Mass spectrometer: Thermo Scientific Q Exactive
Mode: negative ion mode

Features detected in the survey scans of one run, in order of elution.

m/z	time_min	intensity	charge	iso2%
96.939	13.45	6.4e4	-	-
141.071	13.55	1.5e5	-	-
140.963	13.60	1.5e5	-	-
96.939	13.60	6.1e4	-	-
154.940	13.60	3.8e4	-	-
83.001	13.60	3.6e4	-	-
98.974	13.64	3.5e4	-	-
141.070	13.66	1.5e5	-	-
124.052	13.66	9.6e4	-	-
158.082	13.66	5.1e4	-	-
140.963	13.71	9.9e4	-	-
141.071	13.72	1.5e5	-	-
96.939	13.79	5.6e4	-	-
83.001	13.79	3.8e4	-	-
154.940	13.80	3.9e4	-	-
115.004	13.80	3.1e4	-	-
140.964	13.96	1.4e5	-	-
156.999	13.96	1.2e5	-	-
140.963	13.98	1.5e5	-	-
105.955	14.04	3.4e4	-	-
115.004	14.05	3.2e4	-	-
98.974	14.06	3.5e4	-	-
154.941	14.07	3.3e4	-	-
115.004	14.12	3.1e4	-	-
105.955	14.17	3.2e4	-	-
96.939	14.21	5.0e4	-	-
98.974	14.21	3.1e4	-	-
141.071	14.23	1.5e5	-	-
83.049	14.24	3.8e4	-	-
140.964	14.29	1.4e5	-	-
124.052	14.30	7.8e4	-	-
158.082	14.30	5.4e4	-	-
141.070	14.32	1.5e5	-	-
140.964	14.40	1.5e5	-	-
105.955	14.42	3.3e4	-	-
140.964	14.43	1.4e5	-	-
155.064	14.43	3.5e4	-	-
83.001	14.43	3.3e4	-	-
105.955	14.51	3.2e4	-	-
140.964	14.52	1.4e5	-	-
117.056	14.53	2.8e5	-	-
141.071	14.53	2.2e5	-	-
130.051	14.53	2.2e5	-	-
92.034	14.53	1.5e5	-	-
144.067	14.53	1.5e5	-	-
171.066	14.53	1.5e5	-	-
158.082	14.53	1.4e5	-	-
112.041	14.53	1.3e5	-	-
124.052	14.53	1.2e5	-	-
118.051	14.53	1.1e5	-	-
72.993	14.53	9.7e4	-	-
172.098	14.53	7.7e4	-	-
99.009	14.53	7.7e4	-	-
116.973	14.53	7.5e4	-	-
127.015	14.53	7.1e4	-	-
83.049	14.53	6.2e4	-	-
102.020	14.53	5.7e4	-	-
169.051	14.53	4.4e4	-	-
153.017	14.53	4.2e4	-	-
135.051	14.53	3.9e4	-	-
186.113	14.53	3.2e4	-	-
217.108	14.53	3.1e4	-	-
140.963	14.55	1.5e5	-	-
140.963	14.60	1.5e5	-	-
140.963	14.74	1.5e5	-	-
156.999	14.78	1.2e5	-	-
105.955	14.78	3.2e4	-	-
141.071	14.79	1.4e5	-	-
204.971	14.79	5.8e4	-	-
155.064	14.79	3.5e4	-	-
155.064	14.90	3.1e4	-	-
181.009	14.93	6.6e4	-	-
198.954	14.93	6.5e4	-	-
157.123	14.97	1.7e5	-	-
143.108	14.97	1.4e5	-	-
98.025	15.00	3.5e5	-	-
111.020	15.00	3.4e5	-	-
116.035	15.00	2.4e5	-	-
130.051	15.00	1.5e5	-	-
144.067	15.00	1.1e5	-	-
158.082	15.00	9.1e4	-	-
124.052	15.00	9.1e4	-	-
90.028	15.00	7.8e4	-	-
92.035	15.00	7.7e4	-	-
118.051	15.00	7.2e4	-	-
143.991	15.00	6.7e4	-	-
72.993	15.00	5.6e4	-	-
127.015	15.00	4.5e4	-	-
116.973	15.00	3.8e4	-	-
140.964	15.01	1.3e5	-	-
141.071	15.06	1.1e5	-	-
246.981	15.07	5.3e4	-	-
154.941	15.08	3.8e4	-	-
156.999	15.09	1.2e5	-	-
280.957	15.13	3.2e4	-	-
141.071	15.17	1.4e5	-	-
98.025	15.19	2.5e5	-	-
116.035	15.19	1.7e5	-	-
130.051	15.19	9.6e4	-	-
144.067	15.19	7.1e4	-	-
